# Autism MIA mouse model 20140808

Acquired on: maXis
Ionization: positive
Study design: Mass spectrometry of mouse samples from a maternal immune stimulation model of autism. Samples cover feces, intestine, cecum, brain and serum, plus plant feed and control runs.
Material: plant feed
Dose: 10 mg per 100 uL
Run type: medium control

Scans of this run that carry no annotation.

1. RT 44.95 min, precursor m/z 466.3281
strong (>30%): 137.8361 158.9651 173.0800 177.0007 186.0874 188.1079 216.1399 217.1415 266.9620 466.3320

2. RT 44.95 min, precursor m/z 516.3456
strong (>30%): 123.1178 226.9442 317.1707 443.2732 456.3398 510.5272 513.2271 513.4182 514.3644 514.4213

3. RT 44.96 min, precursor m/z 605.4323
strong (>30%): 603.4351 605.4266
medium (5-30%): 145.8753 188.0324 448.4629 565.8078 602.3109 602.3884 602.4810 603.4887

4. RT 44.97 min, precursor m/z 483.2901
strong (>30%): 254.2482 481.3189 481.3595 483.2901
medium (5-30%): 177.0510 242.1572 385.1945 439.3111 440.3372 481.2765

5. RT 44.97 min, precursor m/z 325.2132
strong (>30%): 131.0838 159.1105 207.1700 252.0015 297.2950 315.9357 323.1244 323.1708 323.1959 325.2123

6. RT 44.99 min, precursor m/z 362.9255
strong (>30%): 158.9661 226.9494
medium (5-30%): 134.0562 149.0226 173.0800 287.0926 288.1011 303.7737 361.1610 361.3072

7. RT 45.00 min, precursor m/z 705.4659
strong (>30%): 637.4757 638.4290 638.4900 703.4716 705.4714
medium (5-30%): 158.9658 306.8076 393.2502 430.9151 509.1127

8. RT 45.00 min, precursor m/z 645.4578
strong (>30%): 332.2839 643.3970 645.4575
medium (5-30%): 226.9592 354.2397 365.2662 507.1489 520.2532 580.3295 599.4242

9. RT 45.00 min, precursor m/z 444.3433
strong (>30%): 90.8977 165.1018 188.0557 188.1388 216.1408 230.1736 362.2126 389.2249 431.2701 444.3477

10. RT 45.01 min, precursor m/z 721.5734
strong (>30%): 129.0017 307.1909 397.2776 479.3277 637.4457 685.4402 717.5167 717.5720 718.4789 719.4799

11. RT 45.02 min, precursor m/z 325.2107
strong (>30%): 103.9555 158.9677 193.1257 217.0266 218.0798 284.3226 310.1543 323.1497 323.2074 325.2125

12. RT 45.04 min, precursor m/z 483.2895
strong (>30%): 481.3585 483.2894
medium (5-30%): 94.0671 145.0479 211.8627 313.0825 343.3161 413.2913 480.3134 481.3126

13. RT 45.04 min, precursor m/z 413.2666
strong (>30%): 371.1591 411.3025 413.2644
medium (5-30%): 142.0762 325.0976 343.9281 371.2024 372.1483 395.3041 410.3126

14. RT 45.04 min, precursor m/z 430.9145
strong (>30%): 158.9624 226.9524
medium (5-30%): 273.7315 302.8283 332.2963 364.3053 428.3329 428.3585 429.3296 429.3435

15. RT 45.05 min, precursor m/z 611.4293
strong (>30%): 213.1094 235.1307 335.2196 527.3774 553.3265 583.3859 608.4657 608.4976 609.3342 611.4207

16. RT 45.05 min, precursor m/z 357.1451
strong (>30%): 221.0180 222.9115 266.2478 296.2810 315.2258 331.3204 333.2964 335.1289 350.3202 354.3260

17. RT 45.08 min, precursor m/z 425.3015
strong (>30%): 122.1027 129.0538 146.1038 204.1042 271.1676 308.9471 341.1894 357.1458 423.1957 425.2958

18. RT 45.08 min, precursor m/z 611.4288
strong (>30%): 153.0579 182.0965 333.2032 335.2174 335.2565 336.2298 574.4230 608.4990 609.3367 609.4156

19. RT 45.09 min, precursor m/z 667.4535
strong (>30%): 667.4543
medium (5-30%): 222.1373 297.8514 327.2224 371.7115 391.1987 602.4286 664.5187 665.4608 665.5000

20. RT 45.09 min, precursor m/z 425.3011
strong (>30%): 123.1159 163.0766 191.1795 232.1395 233.1194 262.9169 357.1452 358.1526 385.1679 425.2984

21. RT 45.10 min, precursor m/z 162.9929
strong (>30%): 145.0744 146.0895 149.1123 160.1059 161.1073
medium (5-30%): 148.1037

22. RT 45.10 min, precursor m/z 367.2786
strong (>30%): 367.2833
medium (5-30%): 185.1881 235.1554 269.1508 318.0468 324.3287 324.3633 365.1528 365.2293 365.3106

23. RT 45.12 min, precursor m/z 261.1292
strong (>30%): 165.1583 176.2028 204.1072 207.0988 237.0134 259.1209
medium (5-30%): 204.7925 204.8409

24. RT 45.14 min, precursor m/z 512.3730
strong (>30%): 216.1379 218.1603 234.1483 475.1095 494.3546 498.3465 510.3495 512.3759
medium (5-30%): 173.0855 443.2726

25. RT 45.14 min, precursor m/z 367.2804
strong (>30%): 365.1352 367.2800
medium (5-30%): 212.1496 310.3156 325.6504 333.2167 337.1713 351.1623 365.1640 365.2531

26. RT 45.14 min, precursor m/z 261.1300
strong (>30%): 261.1288
medium (5-30%): 144.9282 149.1268 177.1519 247.1412 248.1459 249.1275
weak (<5%): 176.7814

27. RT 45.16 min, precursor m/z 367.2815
strong (>30%): 367.2848
medium (5-30%): 200.9708 233.0403 322.9711 326.7855 353.2114 365.1335 365.1640 365.2324 365.3094

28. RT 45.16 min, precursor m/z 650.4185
strong (>30%): 583.4055 647.4392 647.4702 648.4380 648.5558 650.4205
medium (5-30%): 129.9841 371.1708 409.2580 620.3931

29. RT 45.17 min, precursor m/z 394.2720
strong (>30%): 392.3130 394.2724
medium (5-30%): 119.0821 215.1818 239.1400 294.2818 305.9410 310.7572 327.2318 392.3519

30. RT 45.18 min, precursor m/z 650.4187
strong (>30%): 304.7036 398.8730 449.2974 609.4828 609.9002 647.4556 648.0979 648.4468 648.7590 650.4196

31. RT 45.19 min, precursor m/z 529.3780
strong (>30%): 529.3717
medium (5-30%): 178.0927 179.0815 268.1333 318.1386 397.2004 443.3224 446.2461 457.9091 526.5964

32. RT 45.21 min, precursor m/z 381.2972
strong (>30%): 381.2983
medium (5-30%): 147.1142 175.1402 207.1328 243.2138 246.2412 251.2255 288.0606 311.3883 364.3192

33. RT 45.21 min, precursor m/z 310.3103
strong (>30%): 308.1995 310.3101
medium (5-30%): 125.1366 195.1653 197.2185 237.1154 240.9455 251.1341 277.0253 293.2758

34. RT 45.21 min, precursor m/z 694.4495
strong (>30%): 629.4078 691.4561 691.4927 692.4722 694.4587
medium (5-30%): 263.1703 297.9470 357.2408 666.0615 691.4703

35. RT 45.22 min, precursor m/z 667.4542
strong (>30%): 226.9412 257.1520 312.2980 317.2133 335.1719 415.1977 648.7538 664.4901 665.4487 667.4508

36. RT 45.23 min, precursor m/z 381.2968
strong (>30%): 381.2971
medium (5-30%): 162.1432 201.1739 267.1217 270.3234 323.2071 327.1524 379.1949 379.2907 379.7068

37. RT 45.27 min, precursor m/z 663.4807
strong (>30%): 661.4539 663.4769
medium (5-30%): 135.1131 235.1796 355.1990 362.9249 364.1308 412.3336 627.4276 660.5183

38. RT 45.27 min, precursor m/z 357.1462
strong (>30%): 113.0824 197.8476 211.2148 214.1705 218.9148 219.1738 244.7705 333.0750 341.3006 344.2861

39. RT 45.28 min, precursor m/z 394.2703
strong (>30%): 394.2733
medium (5-30%): 139.0389 150.0875 324.1942 325.2184 326.1561 327.2166 377.2839 379.3106 391.2726

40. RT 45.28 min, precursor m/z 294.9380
strong (>30%): 158.9670 226.9497
medium (5-30%): 45.0147 148.9760 171.0996 178.1590 271.0493 277.2271 293.2144

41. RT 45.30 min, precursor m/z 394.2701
strong (>30%): 145.0622 179.0709 184.0798 228.2316 326.2083 327.2313 327.2961 346.1707 386.8361 392.3174

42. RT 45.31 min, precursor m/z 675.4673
strong (>30%): 672.4430 672.9431 673.4471 675.4678
medium (5-30%): 129.9863 240.2392 244.1609 438.7781 673.5670 673.9365

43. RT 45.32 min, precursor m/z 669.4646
strong (>30%): 317.2069 391.2198 667.4611 669.4686
medium (5-30%): 243.1585 303.1230 392.2413 486.9530 548.3326 666.4171

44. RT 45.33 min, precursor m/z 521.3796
strong (>30%): 521.3782
medium (5-30%): 183.1261 208.1105 218.1594 349.2680 379.2306 518.3414 518.3939 519.3140 519.3560

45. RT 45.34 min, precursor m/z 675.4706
strong (>30%): 672.4411 672.9384 673.4477 673.4976 675.4695
medium (5-30%): 219.1653 249.1811 257.8324 345.2060 591.0259

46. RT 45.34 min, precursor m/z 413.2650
strong (>30%): 201.1149 216.1488 263.1708 266.1216 301.1361 328.2003 372.1695 374.2006 393.2432 411.2656

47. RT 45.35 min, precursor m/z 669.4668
strong (>30%): 667.4590 669.4706
medium (5-30%): 204.9805 209.1647 317.2101 336.3173 424.2400 526.3461 645.1124 666.4345

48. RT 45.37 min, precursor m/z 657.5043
strong (>30%): 657.5058
medium (5-30%): 264.1715 294.9311 341.3252 375.2549 403.2156 628.4031 654.4460 655.1019 655.4561

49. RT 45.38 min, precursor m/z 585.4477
strong (>30%): 158.9662 226.9507 511.3775 512.3760 567.4371 582.3814 583.4078 585.4453
medium (5-30%): 185.1283 553.4153

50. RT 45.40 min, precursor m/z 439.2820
strong (>30%): 160.0806 244.8233 437.2405 439.2856
medium (5-30%): 175.9915 220.1554 327.1485 337.2660 436.3816 437.2964

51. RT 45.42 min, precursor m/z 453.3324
strong (>30%): 187.0355 382.2982 383.3048 413.2693 453.3338
medium (5-30%): 126.0370 271.0593 366.1638 382.0820 450.3688

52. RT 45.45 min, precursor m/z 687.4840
strong (>30%): 685.4512 687.4781
medium (5-30%): 111.0463 184.0727 186.1187 265.9880 395.0191 409.2574 467.3029 650.9267

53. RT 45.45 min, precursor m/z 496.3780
strong (>30%): 493.3503 494.3474 496.3778
medium (5-30%): 146.1208 202.1282 230.1524 253.1490 262.2063 431.3412 493.2374

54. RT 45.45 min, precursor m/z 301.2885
strong (>30%): 98.0729 147.0306 147.1102 171.1022 212.2394 240.2359 279.0615 285.1479 299.3475
medium (5-30%): 296.2260

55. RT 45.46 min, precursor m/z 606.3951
strong (>30%): 603.4069 604.4138 606.3973
medium (5-30%): 218.0943 243.1672 301.2000 309.1915 577.3481 603.4531 604.5332

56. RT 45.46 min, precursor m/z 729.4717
strong (>30%): 371.1650 372.1609 447.2422 729.4821
medium (5-30%): 315.1937 369.1422 389.1707 691.4821 725.4751 726.5515

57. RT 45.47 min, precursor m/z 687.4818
strong (>30%): 685.4359 687.4808
medium (5-30%): 327.2330 335.2220 405.2303 423.7645 432.2739 585.3716 650.9312 685.5316

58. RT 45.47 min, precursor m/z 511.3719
strong (>30%): 195.0737 214.1210 215.1438 216.1342 234.1491 319.2216 508.3414 509.3595 509.4541 511.3745

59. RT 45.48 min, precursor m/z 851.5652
strong (>30%): 382.2999 597.4977 849.5941 849.7147 851.5656
medium (5-30%): 145.1269 495.3857 496.3720 807.9756 808.0189

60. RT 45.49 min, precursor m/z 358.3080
strong (>30%): 358.3099
medium (5-30%): 99.0901 162.1280 163.9005 229.8722 267.2684 268.2789 341.3070 342.3158 356.2005

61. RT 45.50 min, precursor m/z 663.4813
strong (>30%): 159.1434 227.8232 628.4161 628.4894 628.9122 630.3937 642.4728 659.4825 661.4571 663.4791

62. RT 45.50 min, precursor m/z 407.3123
strong (>30%): 76.0949 130.1565 151.0151 152.0875 184.0691 268.1368 405.2495 405.2881 405.3374 407.3125

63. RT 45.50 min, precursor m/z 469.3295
strong (>30%): 202.1285 345.0209 391.4503 397.2681 417.3570 448.0002 467.3852 467.7938 469.3324
medium (5-30%): 256.1646

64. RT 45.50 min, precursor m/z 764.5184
strong (>30%): 358.9047 407.3111 408.3089 632.5347 764.5213
medium (5-30%): 146.9826 601.5234 602.5844 649.4841 715.4316

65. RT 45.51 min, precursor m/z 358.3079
strong (>30%): 358.3077
medium (5-30%): 91.0534 109.0995 196.9729 267.0988 267.2676 294.1964 303.1399 324.1757 341.3043

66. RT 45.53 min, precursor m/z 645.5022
strong (>30%): 111.8842 363.2532 365.2668 366.2821 383.9234 642.4088 643.4576 643.4816 643.5656 645.4987

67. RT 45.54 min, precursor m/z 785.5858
strong (>30%): 184.0725 785.5830
medium (5-30%): 185.0704 359.2701 362.9286 504.2600 606.4131 611.4291 782.5493 783.5857

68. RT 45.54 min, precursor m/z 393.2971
strong (>30%): 393.2919
medium (5-30%): 151.0322 158.0963 218.1621 354.7230 355.1689 390.2705 391.2062 391.2888 391.3224

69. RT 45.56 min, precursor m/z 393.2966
strong (>30%): 162.8658 177.0539 264.2719 286.0289 325.2089 326.3002 374.1270 391.2534 391.3148 393.2976

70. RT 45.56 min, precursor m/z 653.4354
strong (>30%): 226.9561 650.4164 650.9233 651.4315 653.4423
medium (5-30%): 390.1801 390.4709 436.2986 583.3981 650.6250

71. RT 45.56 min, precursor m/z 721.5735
strong (>30%): 198.1415 351.7326 359.3240 592.0217 650.9243 717.5210 719.4801 719.4874 719.5485 721.5735

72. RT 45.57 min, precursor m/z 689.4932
strong (>30%): 686.4633 687.4829 689.4960
medium (5-30%): 181.0486 195.0988 341.7297 405.3122 409.2536 686.7121 687.4119

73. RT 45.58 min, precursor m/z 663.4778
strong (>30%): 302.1850 628.9033 629.4045 660.5175 660.5274 661.4916 663.4828
medium (5-30%): 209.2653 335.9706 661.0718

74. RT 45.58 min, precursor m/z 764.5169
strong (>30%): 120.9681 185.0743 185.9940 315.6993 407.3155 514.3232 601.5107 761.5874 762.4885 764.5232

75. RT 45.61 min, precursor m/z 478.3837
strong (>30%): 258.1859 259.1852 408.3155 478.3793
medium (5-30%): 123.0142 204.1098 214.1210 216.1405 243.1673 475.3444

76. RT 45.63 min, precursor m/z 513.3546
strong (>30%): 129.9954 164.0787 171.1908 187.1064 202.1159 216.1382 265.1519 447.3308 511.3774 513.3577

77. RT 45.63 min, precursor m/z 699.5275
strong (>30%): 175.1376 272.2001 315.2329 317.2086 319.2212 334.1974 439.3427 632.4921 697.4550 699.5331

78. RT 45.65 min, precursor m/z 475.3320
strong (>30%): 258.1861 259.1883 407.3103
medium (5-30%): 216.1347 228.1387 229.1387 242.1543 243.1561 408.3157 473.3456

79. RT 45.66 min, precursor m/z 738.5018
strong (>30%): 381.2990 490.8084 576.5138 601.5146 602.5178 651.3853 660.4675 735.4816 735.5443 738.5011

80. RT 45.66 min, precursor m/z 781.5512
strong (>30%): 184.0719 779.5704 781.5585
medium (5-30%): 185.0767 357.1541 392.7414 423.3138 439.2318 461.2302 500.7861

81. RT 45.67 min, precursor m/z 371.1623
strong (>30%): 371.1653
medium (5-30%): 110.0592 231.0977 329.2091 331.3164 368.3735 368.4270 369.2223 369.2524 369.4189

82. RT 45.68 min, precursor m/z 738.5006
strong (>30%): 357.1453 381.3001 533.3910 575.5062 601.5196 735.4808 735.4941 736.4694 738.5054
medium (5-30%): 309.2019

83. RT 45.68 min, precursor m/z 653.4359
strong (>30%): 216.1366 244.1575 257.1615 351.2325 583.3909 606.4026 650.4203 650.9146 651.4105 651.4503

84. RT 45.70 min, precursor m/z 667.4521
strong (>30%): 199.0943 300.6929 361.2291 401.0267 405.3478 643.4504 664.4824 664.5240 665.4281 667.4545

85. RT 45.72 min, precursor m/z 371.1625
strong (>30%): 371.1639
medium (5-30%): 177.0034 187.9806 205.0599 214.1296 231.1946 277.1412 311.3019 369.2505 369.4205

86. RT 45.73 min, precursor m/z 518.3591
strong (>30%): 201.1144 216.1380 217.1424 515.3609
medium (5-30%): 189.1250 294.0359 327.2619 365.2054 503.2865 515.8124

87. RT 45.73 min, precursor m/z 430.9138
strong (>30%): 151.0809 157.0874 158.9622 158.9902 186.9893 226.9531 313.2829 428.3366 429.1869 429.3658

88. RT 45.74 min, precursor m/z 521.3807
strong (>30%): 201.1145 521.3838
medium (5-30%): 145.0888 172.1029 188.1019 216.1380 217.1440 327.2456 518.8571 519.3663

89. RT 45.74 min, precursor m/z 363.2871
strong (>30%): 158.9647 278.1510 363.2852
medium (5-30%): 55.9346 137.0853 250.1172 279.1647 280.2624 305.1864 361.2660

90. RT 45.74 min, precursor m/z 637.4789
strong (>30%): 606.3873 637.4778
medium (5-30%): 290.1609 355.1852 357.2086 358.2115 606.4399 623.4233 635.4069 635.4423

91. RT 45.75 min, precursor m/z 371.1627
strong (>30%): 369.4329 371.1608
medium (5-30%): 110.0614 235.0880 301.2141 311.2762 368.3633 368.4272 369.2162 369.3909

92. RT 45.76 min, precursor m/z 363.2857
strong (>30%): 363.2869
medium (5-30%): 197.1460 208.1217 227.1901 248.9610 278.1521 279.1581 291.1560 346.2234 361.3882

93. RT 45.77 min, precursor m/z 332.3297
strong (>30%): 332.3331
medium (5-30%): 197.9735 240.2652 275.1252 292.1055 295.9456 300.2208 325.0869 330.1051 330.3401

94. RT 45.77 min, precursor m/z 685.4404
strong (>30%): 554.2158 576.9856 643.3793 644.3932 682.4629 685.4453
medium (5-30%): 281.1555 385.1714 403.2726 409.2618

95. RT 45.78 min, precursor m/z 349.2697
strong (>30%): 184.0124 219.1885 237.1387 284.2924 291.1986 302.1745 306.2715 347.1854 347.2669 349.2693

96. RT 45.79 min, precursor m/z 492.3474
strong (>30%): 137.0970 169.0301 189.1087 214.1246 216.1408 218.1210 234.1503 242.1575 335.2201 492.3457

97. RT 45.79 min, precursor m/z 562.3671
strong (>30%): 559.4301 562.3708
medium (5-30%): 158.9658 430.9255 493.1345 559.3802 559.5177 560.3810 560.5192 560.8235

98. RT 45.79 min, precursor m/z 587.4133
strong (>30%): 511.3732 512.3799 584.3813 584.8829 585.3874 585.4485 587.4155
medium (5-30%): 510.3660 567.4476 584.5204

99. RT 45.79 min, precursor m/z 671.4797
strong (>30%): 302.2126 374.2463 669.4705 671.4871
medium (5-30%): 149.0636 300.6932 333.7142 385.0193 606.4035 640.9662

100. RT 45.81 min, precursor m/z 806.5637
strong (>30%): 146.1135 146.9838 184.0747 623.5027 624.5002 628.4399 787.4953 803.5694 804.5522 806.5631

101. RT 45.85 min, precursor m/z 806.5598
strong (>30%): 146.9822 184.0747 623.4986 803.5594 804.5519 806.5647
medium (5-30%): 529.8195 668.3895 697.4529 748.4850

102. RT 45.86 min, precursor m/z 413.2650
strong (>30%): 225.1054 269.1897 301.1382 305.9305 313.3254 322.8567 334.3139 371.1613 385.2144 411.3116

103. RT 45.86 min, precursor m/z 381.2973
strong (>30%): 105.0677 121.1045 131.0885 135.1154 263.1575 343.1282 379.1814 379.2069 379.3696 381.3003

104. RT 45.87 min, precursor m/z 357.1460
strong (>30%): 101.0398 117.0743 135.0831 152.8587 223.9015 353.6525 354.3785 354.7231 355.2889 357.1475

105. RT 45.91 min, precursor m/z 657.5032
strong (>30%): 657.5053
medium (5-30%): 120.9713 257.1620 319.2235 327.1560 416.2769 438.3119 491.4000 495.8233 655.4562

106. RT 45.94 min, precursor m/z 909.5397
strong (>30%): 283.0215 357.1924 906.7171 909.5525
medium (5-30%): 117.9087 294.9409 340.1544 485.4178 748.4908 907.5551

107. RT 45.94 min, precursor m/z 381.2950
strong (>30%): 379.2937 381.2943
medium (5-30%): 107.8918 110.0302 112.9408 127.0463 176.9349 245.2221 273.2581 285.7164

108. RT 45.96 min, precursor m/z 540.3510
strong (>30%): 153.0630 156.1369 188.1037 270.9747 279.1618 293.1367 371.1749 496.3932 520.3041 538.3915

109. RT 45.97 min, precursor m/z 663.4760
strong (>30%): 139.0416 327.2173 329.1775 438.3663 522.3658 628.8889 650.0069 660.4773 661.3892 661.4789

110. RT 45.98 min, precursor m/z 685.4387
strong (>30%): 531.3493 683.4426 685.4350
medium (5-30%): 264.1682 336.2038 337.2695 473.9782 598.3584 644.4147 683.0721

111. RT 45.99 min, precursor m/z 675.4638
strong (>30%): 672.4798 673.4487 673.4929 673.5262 675.4688
medium (5-30%): 333.8593 584.5778 606.3787 671.5015 673.6235

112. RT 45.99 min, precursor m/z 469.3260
strong (>30%): 232.0604 373.2079 458.2795 467.3119 469.3328
medium (5-30%): 129.9863 254.9974 265.9649 455.2105 457.2732

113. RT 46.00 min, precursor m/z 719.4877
strong (>30%): 367.9738 575.5018 717.4671 717.5211 719.4927
medium (5-30%): 276.1718 372.2478 416.2276 561.4023 576.5030

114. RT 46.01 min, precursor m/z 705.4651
strong (>30%): 184.0689 226.9531 358.2037 376.8901 496.3719 637.4768 702.5259 703.4743 703.5195 703.5562

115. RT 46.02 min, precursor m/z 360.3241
strong (>30%): 106.0732 358.1507 358.3099 360.3280
medium (5-30%): 108.0385 141.0894 158.9664 276.7179 290.1543 332.1901

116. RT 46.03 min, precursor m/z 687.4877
strong (>30%): 643.3908 684.4509 685.4436 687.4775
medium (5-30%): 165.0203 267.1802 385.7457 532.9924 650.9044 685.5299

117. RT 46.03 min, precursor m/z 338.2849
strong (>30%): 319.3051 338.2852
medium (5-30%): 95.0807 134.0987 151.1447 155.1393 191.1850 241.1496 296.2196 336.3501

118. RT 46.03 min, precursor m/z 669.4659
strong (>30%): 415.2752 667.4513 667.7916 669.4666
medium (5-30%): 301.1142 323.1964 334.2123 344.2014 512.4577 600.2823
